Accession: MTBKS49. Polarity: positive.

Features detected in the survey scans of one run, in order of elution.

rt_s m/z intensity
118 160.078 7.9e1
118 505.991 5.1e1
118 383.838 4.9e1
118 180.066 2.6e1
119 133.104 6.3e1
119 147.048 5.2e1
119 201.977 2.5e1
120 152.054 4.5e1
120 116.950 3.2e1
120 284.091 2.4e1
120 178.987 3.4e1
120 161.970 2.4e1
121 386.836 4.1e1
121 149.935 4.7e1
122 140.034 1.0e2
122 116.955 3.9e1
122 241.152 2.6e1
124 114.960 6.7e1
124 384.836 4.6e1
124 267.887 2.4e1
125 223.985 2.5e1
125 182.961 8.2e1
125 149.932 4.7e1
125 223.064 2.7e1
125 159.964 2.7e1
126 137.964 5.7e1
126 195.065 3.1e1
126 149.024 2.8e1
126 341.811 2.4e1
127 342.134 7.4e1
127 128.950 6.5e1
127 130.966 5.6e1
128 147.932 7.0e1
128 124.039 5.2e1
128 103.962 2.7e1
128 147.955 2.8e1
128 261.142 2.5e1
129 146.955 2.3e1
129 142.989 6.9e1
129 112.015 3.6e1
129 281.051 3.0e1
129 144.963 3.0e1
129 245.927 2.5e1
130 182.964 7.5e1
130 382.831 3.6e1
130 243.933 4.0e1
131 125.965 5.4e1
131 383.838 4.9e1
131 159.966 2.4e1
132 384.835 5.4e1
132 297.079 5.6e1
132 254.159 5.4e1
132 135.969 2.5e1
133 323.060 4.3e1
134 323.055 4.5e1
134 308.094 2.8e1
134 126.965 2.9e1
135 539.117 5.4e1
135 149.024 2.9e1
135 119.960 2.7e1
135 384.840 4.2e1
135 281.047 3.6e1
135 116.959 3.5e1
135 118.963 2.7e1
136 286.136 6.2e1
136 116.952 2.7e1
136 185.982 3.4e1
136 148.063 2.6e1
137 114.956 6.9e1
138 439.056 5.5e1
138 147.932 5.0e1
138 229.995 3.4e1
138 245.985 3.3e1
138 381.834 2.9e1
138 122.006 2.4e1
139 297.081 5.3e1
139 186.980 9.1e1
139 131.010 6.1e1
139 180.018 5.6e1
139 168.042 5.5e1
139 129.035 5.1e1
139 184.017 4.3e1
139 290.984 3.3e1
139 147.952 2.6e1
140 249.981 6.3e1
140 168.047 5.5e1
140 174.021 2.6e1
140 132.008 2.4e1
140 149.021 3.1e1
141 209.043 6.1e1
141 149.933 4.9e1
141 382.837 4.8e1
141 180.065 3.7e1
141 119.959 3.0e1
141 383.833 3.7e1
141 116.953 3.0e1
141 381.837 3.0e1
141 192.063 2.3e1
142 380.840 4.2e1
142 386.833 3.5e1
142 100.959 2.9e1
142 189.990 2.8e1
145 182.960 6.1e1
145 384.841 3.6e1
145 156.966 2.5e1
145 140.951 7.5e1
145 384.835 3.8e1
145 385.842 3.7e1
145 135.971 2.7e1
146 524.967 6.5e1
146 147.934 6.0e1
146 185.986 2.5e1
146 382.832 4.6e1
146 381.831 2.8e1
146 159.967 2.4e1
147 369.105 3.0e1
148 386.839 3.8e1
148 237.031 2.5e1
148 526.960 2.3e1
148 116.968 2.5e1
149 379.833 2.6e1
149 451.990 2.4e1
149 102.091 2.3e1
149 371.082 2.3e1
149 534.958 1.1e2
149 131.044 5.0e1
150 224.056 4.7e1
150 394.197 2.7e1
150 442.020 2.3e1
150 417.113 3.2e1
150 299.057 2.9e1
150 236.129 2.3e1
151 368.083 6.7e1
151 369.101 5.1e1
151 319.996 4.3e1
151 291.108 3.7e1
151 401.095 3.4e1
151 205.043 3.0e1
151 367.093 2.7e1
151 524.974 9.7e1
151 536.961 9.6e1
151 538.968 4.9e1
151 237.027 3.3e1
151 225.051 3.2e1
151 236.941 2.9e1
151 382.075 2.6e1
151 554.974 2.4e1
152 145.050 3.9e1
152 177.052 4.8e1
152 384.835 3.9e1
152 532.956 3.1e1
153 271.881 2.7e1
153 147.939 4.9e1
153 385.834 3.2e1
154 432.854 3.7e1
154 386.843 3.2e1
154 163.979 2.8e1
154 435.017 4.7e1
154 269.878 3.3e1
154 169.044 3.0e1
155 384.109 7.4e1
155 265.993 5.7e1
155 267.985 3.8e1
155 135.967 2.5e1
155 178.989 5.0e1
155 382.831 4.3e1
156 128.950 6.8e1
156 308.128 5.8e1
156 194.081 5.0e1
156 182.963 6.1e1
156 381.837 3.2e1
156 378.839 2.4e1
157 116.952 2.6e1
158 144.967 2.4e1
158 147.952 3.3e1
158 388.832 2.4e1
159 382.837 4.5e1
160 433.122 9.3e1
160 154.966 8.8e1
160 380.834 4.4e1
160 179.032 7.9e1
161 139.987 8.6e1
161 125.965 6.0e1
161 158.080 3.6e1
161 281.050 2.9e1
162 206.041 5.7e1
162 111.017 3.8e1
162 471.098 7.6e1
162 130.966 6.7e1
162 112.016 2.3e1
163 137.963 6.3e1
163 188.975 2.6e1
163 100.955 3.5e1
163 126.966 3.2e1
164 297.080 4.6e1
164 341.127 3.6e1
164 267.893 2.5e1
164 147.936 7.5e1
164 383.834 3.9e1
164 267.887 2.5e1
165 116.954 3.3e1
165 118.959 2.3e1
165 380.838 3.8e1
166 149.024 3.3e1
166 313.898 2.4e1
166 456.054 6.1e1
167 386.836 5.0e1
167 294.008 9.6e1
167 534.018 8.2e1
167 296.004 7.2e1
167 371.018 4.9e1
167 319.125 4.9e1
167 170.097 3.0e1
167 327.028 2.9e1
168 534.012 7.5e1
168 453.050 7.1e1
168 355.105 5.8e1
168 383.841 3.3e1
168 223.062 2.6e1
168 297.075 3.9e1
169 149.932 5.3e1
170 116.961 4.7e1
170 149.935 5.1e1
170 108.961 2.5e1
171 177.052 4.9e1
172 382.835 4.5e1
173 126.967 3.2e1
173 385.832 3.1e1
173 380.840 3.8e1
174 114.959 5.8e1
174 147.931 5.6e1
175 157.973 5.5e1
175 285.983 4.8e1
175 284.988 3.5e1
175 281.047 3.2e1
175 201.969 2.5e1
175 289.992 5.9e1
175 100.955 2.4e1
177 149.933 6.0e1
178 114.959 5.6e1
178 383.833 3.2e1
178 185.984 3.0e1
179 111.017 6.2e1
179 108.514 2.3e1
179 108.961 3.0e1
179 112.958 2.6e1
180 140.951 8.4e1
180 116.965 3.2e1
180 178.035 4.1e1
180 469.133 3.8e1
180 185.989 2.6e1
181 385.842 3.0e1
181 142.989 7.3e1
181 386.834 3.6e1
181 160.078 2.9e1
182 378.834 2.4e1
182 135.969 2.6e1
183 493.968 7.8e1
183 324.088 5.8e1
183 162.038 3.5e1
183 149.022 2.8e1
183 342.103 5.8e1
183 324.094 4.5e1
183 297.080 4.1e1
183 495.968 3.8e1
183 281.050 3.2e1
183 100.954 3.0e1
184 398.017 3.8e1
184 330.208 3.3e1
184 250.144 4.1e1
185 174.988 3.8e1
185 384.833 3.7e1
185 155.971 2.4e1
185 381.063 1.0e2
185 380.836 4.3e1
185 379.840 2.5e1
186 178.989 4.3e1
186 149.929 5.3e1
187 116.962 4.6e1
187 119.954 2.7e1
187 425.046 6.9e1
187 142.989 4.8e1
187 100.958 3.3e1
187 185.985 2.7e1
188 388.996 6.5e1
188 384.014 6.5e1
188 154.024 5.2e1
188 380.832 3.7e1
188 192.062 6.1e1
188 146.061 4.3e1
188 427.045 3.4e1
189 209.089 6.9e1
189 413.130 6.1e1
189 191.030 6.1e1
190 140.043 3.8e1
190 307.162 4.8e1
191 156.970 2.5e1
191 125.964 5.9e1
191 112.956 2.3e1
192 145.046 3.0e1
192 180.076 6.3e1
192 237.000 5.8e1
192 360.166 5.0e1
192 399.053 4.5e1
192 127.038 2.6e1
193 437.026 3.3e1
195 386.838 3.0e1
195 138.978 1.0e2
195 140.994 8.6e1
195 108.960 2.7e1
195 381.834 2.6e1
195 126.969 2.4e1
196 297.078 4.1e1
196 118.961 2.5e1
197 382.834 3.9e1
197 385.841 2.6e1
197 266.005 2.9e1
199 190.046 6.5e1
199 236.095 5.7e1
199 463.071 4.3e1
199 532.059 3.6e1
199 316.940 2.8e1
199 145.050 2.5e1
199 556.026 2.5e1
199 472.072 9.9e1
199 218.121 9.4e1
199 907.257 9.3e1
199 379.983 8.6e1
199 1002.084 5.9e1
199 252.963 5.9e1
199 918.135 5.4e1
199 494.116 5.0e1
199 717.013 4.5e1
199 350.088 4.4e1
199 378.988 4.3e1
199 235.536 4.2e1
199 514.068 4.2e1
199 547.023 3.6e1
199 555.030 3.4e1
199 875.074 3.3e1
199 516.076 3.3e1
199 312.018 3.3e1
200 498.163 7.7e1
200 368.095 5.6e1
200 239.043 5.1e1
200 138.127 3.5e1
200 893.946 3.3e1
200 705.919 3.0e1
200 236.943 2.9e1
200 176.968 2.4e1
200 352.080 6.2e1
200 304.002 6.2e1
200 425.022 6.2e1
200 667.034 6.0e1
201 546.007 7.6e1
201 351.093 6.4e1
201 189.046 5.4e1
201 146.060 4.1e1
201 427.023 4.0e1
201 669.030 3.9e1
201 522.997 2.6e1
202 382.841 3.2e1
202 134.058 2.3e1
204 385.843 2.3e1
204 281.052 2.3e1
205 177.052 4.8e1
205 380.838 4.3e1
205 126.967 3.2e1
205 385.836 2.5e1
206 130.966 5.1e1
206 149.023 3.0e1
207 386.829 3.1e1
207 124.957 2.3e1
207 147.934 6.5e1
207 135.970 2.5e1
207 506.985 2.3e1
208 146.064 2.8e1
209 383.839 3.3e1
209 457.109 2.3e1
209 133.928 2.3e1
209 114.959 6.6e1
210 297.076 4.2e1
211 140.951 9.1e1
211 178.989 4.9e1
211 385.833 2.8e1
212 339.114 3.1e1
212 142.988 4.7e1
212 112.955 2.5e1
213 101.965 8.6e1
213 108.962 2.4e1
213 130.159 5.1e1
213 382.835 3.4e1
213 300.861 2.4e1
214 281.048 3.1e1
214 149.024 3.7e1
214 156.968 2.6e1
215 100.957 3.0e1
215 379.836 2.3e1
216 384.836 4.5e1
216 299.995 3.1e1
